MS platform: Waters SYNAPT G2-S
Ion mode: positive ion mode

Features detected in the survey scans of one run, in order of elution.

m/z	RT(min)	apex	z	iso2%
211.060	13.34	5.3e2	-	-
833.298	13.34	5.2e2	-	-
628.245	13.34	4.8e2	-	-
140.002	13.34	4.7e2	-	-
350.254	13.34	4.1e2	-	-
211.008	13.34	3.9e2	-	-
775.305	13.35	8.4e2	-	-
485.353	13.35	5.7e2	-	-
715.185	13.35	5.6e2	-	-
751.230	13.35	3.4e2	-	-
716.550	13.37	9.3e2	-	-
891.267	13.37	6.9e2	-	-
550.905	13.37	5.3e2	-	-
182.035	13.37	5.1e2	-	-
909.244	13.37	4.5e2	-	-
447.182	13.39	8.7e2	-	-
254.998	13.39	8.1e2	-	-
1126.798	13.39	7.7e2	-	-
550.268	13.39	7.0e2	-	-
762.382	13.39	5.7e2	-	-
180.998	13.39	5.2e2	-	-
891.521	13.39	4.1e2	-	-
491.157	13.39	4.0e2	-	-
270.043	13.41	9.1e2	-	-
572.417	13.41	8.3e2	-	-
914.508	13.41	7.8e2	-	-
256.033	13.41	7.2e2	-	-
760.575	13.41	6.6e2	-	-
1108.551	13.41	6.2e2	-	-
314.074	13.41	6.2e2	-	-
804.599	13.42	6.0e2	-	-
628.273	13.42	4.8e2	-	-
717.328	13.42	3.8e2	-	-
193.980	13.44	8.1e2	-	-
578.242	13.44	6.5e2	-	-
209.030	13.44	5.4e2	-	-
553.100	13.44	5.3e2	-	-
759.446	13.44	5.1e2	-	-
254.107	13.44	4.6e2	-	-
1082.775	13.47	9.1e2	1	-
514.533	13.47	9.0e2	-	-
731.358	13.47	7.6e2	-	-
220.061	13.47	7.2e2	-	-
670.543	13.47	7.1e2	-	-
829.262	13.47	7.0e2	-	-
791.324	13.47	6.8e2	-	-
892.413	13.47	6.3e2	-	-
850.362	13.47	5.9e2	-	-
928.327	13.47	5.7e2	-	-
399.160	13.47	5.7e2	-	-
637.208	13.47	5.1e2	-	-
213.970	13.47	4.1e2	-	-
771.294	13.47	4.0e2	-	-
1059.673	13.49	3.8e2	-	-
715.420	13.49	3.3e2	-	-
750.368	13.50	9.1e2	-	-
714.570	13.50	8.7e2	-	-
929.337	13.50	7.8e2	-	-
495.115	13.50	7.0e2	-	-
928.450	13.50	5.7e2	-	-
1040.751	13.50	4.5e2	-	-
286.219	13.50	4.3e2	-	-
687.264	13.50	4.3e2	-	-
781.274	13.50	3.7e2	-	-
1022.744	13.52	9.0e2	1	-
341.161	13.52	8.2e2	-	-
453.174	13.52	7.5e2	-	-
377.184	13.52	7.1e2	-	-
373.110	13.52	5.8e2	-	-
513.417	13.52	5.7e2	-	-
763.327	13.52	3.7e2	-	-
383.314	13.54	8.7e2	-	-
536.167	13.54	7.7e2	-	-
654.183	13.54	7.2e2	-	-
528.390	13.54	7.0e2	-	-
1015.651	13.54	6.8e2	-	-
543.225	13.54	3.8e2	-	-
357.100	13.54	3.4e2	-	-
888.313	13.55	8.6e2	-	-
693.375	13.55	8.1e2	-	-
506.378	13.55	7.3e2	-	-
331.956	13.55	5.4e2	-	-
769.296	13.57	8.8e2	-	-
849.275	13.57	8.4e2	-	-
593.237	13.57	7.8e2	-	-
486.500	13.57	5.8e2	-	-
869.301	13.57	4.9e2	-	-
374.340	13.57	4.6e2	-	-
665.323	13.57	4.5e2	-	-
137.042	13.57	3.1e2	-	-
907.239	13.59	8.1e2	-	-
671.214	13.59	5.9e2	-	-
535.169	13.59	5.6e2	-	-
376.356	13.59	5.0e2	-	-
972.631	13.59	4.7e2	-	-
656.345	13.59	4.3e2	-	-
791.312	13.59	4.2e2	-	-
751.244	13.61	7.9e2	-	-
283.261	13.61	7.4e2	-	-
929.337	13.61	7.3e2	-	-
870.374	13.61	7.1e2	-	-
314.283	13.61	6.3e2	-	-
228.232	13.61	5.0e2	-	-
363.310	13.61	3.5e2	-	-
380.330	13.62	9.2e2	-	-
869.383	13.62	9.0e2	-	-
653.175	13.62	8.8e2	-	-
715.186	13.62	5.2e2	-	-
828.342	13.62	4.5e2	-	-
443.336	13.62	4.2e2	-	-
967.475	13.64	7.7e2	-	-
971.624	13.64	7.6e2	-	-
850.275	13.64	6.5e2	-	-
345.971	13.64	4.2e2	-	-
721.305	13.66	4.5e2	-	-
388.211	13.66	4.2e2	-	-
821.295	13.66	3.9e2	-	-
432.183	13.66	3.8e2	-	-
603.189	13.66	3.8e2	-	-
927.601	13.67	7.5e2	-	-
804.600	13.67	5.5e2	-	-
948.276	13.67	5.4e2	-	-
540.250	13.67	4.3e2	-	-
896.384	13.67	4.2e2	-	-
124.965	13.67	3.7e2	-	-
577.368	13.69	7.1e2	-	-
341.156	13.69	6.5e2	-	-
348.325	13.69	6.0e2	-	-
313.035	13.69	5.7e2	-	-
792.325	13.69	5.1e2	-	-
741.234	13.69	4.4e2	-	-
553.104	13.69	4.1e2	-	-
438.146	13.69	3.6e2	-	-
577.252	13.71	8.6e2	-	-
851.276	13.71	7.0e2	-	-
780.270	13.71	7.0e2	-	-
762.385	13.71	6.1e2	-	-
254.015	13.71	6.0e2	-	-
908.246	13.71	5.5e2	-	-
297.112	13.71	3.2e2	-	-
286.310	13.74	9.2e2	-	-
210.009	13.74	8.2e2	-	-
533.345	13.74	7.8e2	-	-
730.157	13.74	7.8e2	-	-
908.238	13.74	7.2e2	-	-
447.219	13.74	5.9e2	-	-
297.241	13.74	5.8e2	-	-
686.262	13.74	5.6e2	-	-
270.957	13.74	5.5e2	-	-
168.999	13.74	5.4e2	-	-
430.211	13.74	5.2e2	-	-
254.108	13.74	5.1e2	-	-
239.003	13.74	5.1e2	-	-
770.291	13.74	5.0e2	1	-
180.998	13.74	4.3e2	-	-
149.009	13.74	4.2e2	-	-
302.984	13.74	4.0e2	-	-
851.361	13.74	3.9e2	-	-
672.216	13.74	3.7e2	-	-
555.280	13.74	3.6e2	-	-
346.311	13.74	3.5e2	-	-
256.088	13.74	3.4e2	-	-
279.232	13.74	3.4e2	-	-
438.320	13.75	7.2e2	-	-
238.985	13.75	5.3e2	-	-
893.413	13.75	5.1e2	-	-
730.563	13.77	9.2e2	-	-
642.333	13.77	8.2e2	-	-
194.979	13.77	4.9e2	-	-
491.154	13.77	4.6e2	-	-
714.573	13.77	4.5e2	-	-
571.290	13.77	4.5e2	-	-
179.056	13.77	4.1e2	-	-
614.312	13.77	3.8e2	-	-
751.367	13.77	3.0e2	-	-
487.504	13.77	2.9e2	-	-
400.183	13.79	6.5e2	-	-
769.290	13.79	6.1e2	-	-
928.600	13.79	5.3e2	-	-
400.375	13.79	5.1e2	-	-
255.001	13.79	4.8e2	-	-
195.123	13.79	4.6e2	-	-
207.033	13.79	4.0e2	-	-
654.188	13.81	4.5e2	-	-
1096.787	13.81	4.4e2	-	-
717.327	13.81	3.9e2	-	-
732.360	13.81	3.8e2	-	-
151.096	13.82	8.9e2	-	-
385.293	13.82	8.5e2	-	-
371.101	13.82	5.4e2	-	-
355.068	13.82	4.8e2	-	-
332.895	13.84	8.0e2	-	-
510.436	13.84	6.9e2	-	-
578.241	13.84	5.1e2	-	-
332.772	13.84	3.3e2	-	-
869.378	13.86	8.8e2	-	-
229.019	13.86	8.8e2	-	-
332.968	13.86	6.9e2	-	-
332.913	13.86	6.8e2	-	-
1052.761	13.86	6.5e2	-	-
750.376	13.86	4.2e2	-	-
658.508	13.86	4.0e2	-	-
672.523	13.86	3.4e2	-	-
947.280	13.87	7.6e2	-	-
199.169	13.87	7.0e2	-	-
288.290	13.87	6.6e2	-	-
922.658	13.87	4.9e2	-	-
333.032	13.87	4.6e2	-	-
140.002	13.87	4.2e2	-	-
332.847	13.87	3.8e2	-	-
728.589	13.87	2.9e2	-	-
883.571	13.89	6.9e2	-	-
965.718	13.89	6.8e2	-	-
333.084	13.89	5.8e2	-	-
280.263	13.89	4.8e2	-	-
333.039	13.89	4.3e2	-	-
713.186	13.91	6.6e2	-	-
791.326	13.91	6.2e2	-	-
671.211	13.91	4.9e2	-	-
828.344	13.91	4.1e2	-	-
376.298	13.91	3.9e2	-	-
641.338	13.93	7.6e2	-	-
332.926	13.93	7.2e2	-	-
500.393	13.93	6.7e2	-	-
332.950	13.93	6.4e2	-	-
710.213	13.93	5.7e2	-	-
643.516	13.93	5.5e2	-	-
731.159	13.93	4.9e2	-	-
1053.766	13.93	3.9e2	-	-
781.271	13.94	4.2e2	-	-
1068.644	13.94	2.6e2	-	-
402.357	13.96	7.0e2	-	-
790.336	13.96	6.5e2	-	-
611.255	13.96	5.8e2	-	-
907.702	13.96	5.0e2	-	-
948.278	13.96	4.2e2	-	-
286.990	13.96	3.5e2	-	-
826.341	13.98	9.1e2	-	-
839.548	13.98	5.6e2	-	-
921.680	13.98	4.8e2	-	-
254.003	13.98	4.3e2	-	-
820.619	13.98	3.7e2	-	-
494.135	13.98	3.7e2	-	-
255.050	14.01	8.6e2	-	-
946.275	14.01	8.5e2	-	-
549.266	14.01	8.4e2	-	-
121.014	14.01	8.2e2	-	-
671.280	14.01	7.6e2	1	-
135.063	14.01	7.6e2	-	-
829.263	14.01	6.9e2	-	-
850.361	14.01	6.1e2	1	-
751.227	14.01	5.4e2	-	-
910.650	14.01	5.2e2	-	-
168.019	14.01	5.0e2	-	-
909.635	14.01	4.8e2	-	-
168.998	14.01	4.4e2	-	-
447.221	14.01	4.1e2	-	-
892.264	14.01	4.0e2	-	-
535.172	14.01	3.8e2	-	-
687.266	14.01	3.3e2	-	-
133.064	14.01	2.9e2	-	-
515.537	14.01	2.9e2	-	-
849.278	14.02	7.1e2	1	-
580.414	14.02	4.6e2	-	-
388.212	14.02	4.3e2	-	-
833.263	14.02	3.2e2	-	-
891.411	14.04	9.1e2	-	-
878.642	14.04	9.0e2	-	-
753.322	14.04	7.0e2	-	-
741.232	14.04	5.7e2	-	-
670.545	14.04	4.8e2	-	-
1098.763	14.04	4.7e2	-	-
791.312	14.04	3.2e2	-	-
1081.795	14.06	8.2e2	-	-
864.651	14.06	5.8e2	-	-
670.197	14.06	5.3e2	-	-
241.086	14.06	3.8e2	-	-
438.148	14.06	3.2e2	-	-
985.636	14.06	3.1e2	-	-
889.306	14.06	3.0e2	-	-
549.412	14.07	8.3e2	-	-
810.334	14.07	6.6e2	-	-
909.243	14.07	5.0e2	-	-
356.026	14.07	3.1e2	-	-
1009.733	14.07	3.1e2	-	-
612.255	14.09	7.3e2	-	-
767.485	14.09	4.2e2	-	-
346.347	14.09	3.7e2	-	-
1010.726	14.11	9.1e2	-	-
827.342	14.11	7.6e2	-	-
684.486	14.11	6.5e2	-	-
642.520	14.11	5.8e2	-	-
227.985	14.11	5.7e2	-	-
721.305	14.11	4.5e2	-	-
286.989	14.11	4.3e2	-	-
597.207	14.11	2.4e2	-	-
762.330	14.13	7.2e2	1	-
149.009	14.13	5.5e2	-	-
375.346	14.13	5.4e2	-	-
280.263	14.13	3.8e2	-	-
570.287	14.13	3.5e2	-	-
394.207	14.13	3.1e2	-	-
535.167	14.13	2.6e2	-	-
965.710	14.14	8.2e2	-	-
635.410	14.14	5.8e2	-	-
967.481	14.14	5.5e2	-	-
763.385	14.14	4.5e2	-	-
197.027	14.14	4.3e2	-	-
821.294	14.14	4.1e2	-	-
714.187	14.14	3.9e2	-	-
594.237	14.14	3.7e2	-	-
510.434	14.16	8.6e2	-	-
893.412	14.16	5.0e2	-	-
610.487	14.16	4.6e2	-	-
228.102	14.16	4.2e2	-	-
671.204	14.16	4.1e2	-	-
851.366	14.16	3.6e2	-	-
551.076	14.16	3.6e2	-	-
775.295	14.18	8.2e2	-	-
927.324	14.18	7.0e2	-	-
827.348	14.18	6.6e2	-	-
723.463	14.18	6.4e2	-	-
720.304	14.18	6.2e2	-	-
565.385	14.18	5.9e2	-	-
927.349	14.18	5.6e2	-	-
447.219	14.18	4.8e2	-	-
754.325	14.18	4.7e2	-	-
613.253	14.18	3.5e2	-	-
555.464	14.18	3.4e2	-	-
279.231	14.18	3.1e2	-	-
966.683	14.19	7.7e2	-	-
889.314	14.19	5.2e2	-	-
888.299	14.19	4.8e2	-	-
236.055	14.19	4.5e2	-	-
239.003	14.19	4.2e2	-	-
254.109	14.19	4.2e2	-	-
286.219	14.19	4.0e2	-	-
792.322	14.19	3.9e2	-	-
508.186	14.19	3.7e2	-	-
587.363	14.19	2.4e2	-	-
832.300	14.21	7.4e2	-	-
538.430	14.21	6.2e2	-	-
891.263	14.21	6.2e2	-	-
238.985	14.21	4.5e2	-	-
362.368	14.21	3.8e2	-	-
563.151	14.21	3.7e2	-	-
929.343	14.23	7.4e2	-	-
947.284	14.23	6.4e2	-	-
965.718	14.23	4.2e2	-	-
449.382	14.23	3.9e2	-	-
231.996	14.23	3.5e2	-	-
259.013	14.23	2.8e2	-	-
535.106	14.23	2.8e2	-	-
849.359	14.25	8.8e2	-	-
826.348	14.25	8.7e2	-	-
196.061	14.25	6.3e2	-	-
679.436	14.25	5.4e2	-	-
341.160	14.25	5.4e2	-	-
969.475	14.25	5.3e2	-	-
374.377	14.25	4.8e2	-	-
332.294	14.25	4.7e2	-	-
922.693	14.25	4.6e2	-	-
928.448	14.25	4.4e2	-	-
649.266	14.25	4.0e2	-	-
356.286	14.25	3.8e2	-	-
667.216	14.25	3.3e2	-	-
717.329	14.25	3.2e2	-	-
792.393	14.27	8.8e2	-	-
907.241	14.27	7.3e2	-	-
547.359	14.27	6.1e2	-	-
768.199	14.27	5.8e2	-	-
899.563	14.27	5.0e2	-	-
357.101	14.27	4.9e2	-	-
211.060	14.27	4.7e2	-	-
830.261	14.27	4.6e2	1	-
121.014	14.27	4.3e2	-	-
493.136	14.27	4.2e2	-	-
666.584	14.27	3.8e2	-	-
473.099	14.27	3.7e2	-	-
272.059	14.27	3.5e2	-	-
138.008	14.27	3.5e2	-	-
150.113	14.27	2.9e2	-	-
239.148	14.29	9.2e2	-	-
443.334	14.29	9.1e2	-	-
209.030	14.29	5.7e2	-	-
466.407	14.29	5.6e2	-	-
897.587	14.29	4.8e2	-	-
296.060	14.29	4.7e2	-	-
314.073	14.29	4.6e2	-	-
702.293	14.29	4.4e2	-	-
487.361	14.29	4.2e2	-	-
210.009	14.29	3.9e2	-	-
593.238	14.31	7.5e2	-	-
868.301	14.31	7.5e2	-	-
383.315	14.31	7.4e2	-	-
891.410	14.31	7.0e2	-	-
553.271	14.31	6.1e2	-	-
902.677	14.31	6.1e2	-	-
771.296	14.31	5.1e2	-	-
332.309	14.31	2.9e2	-	-
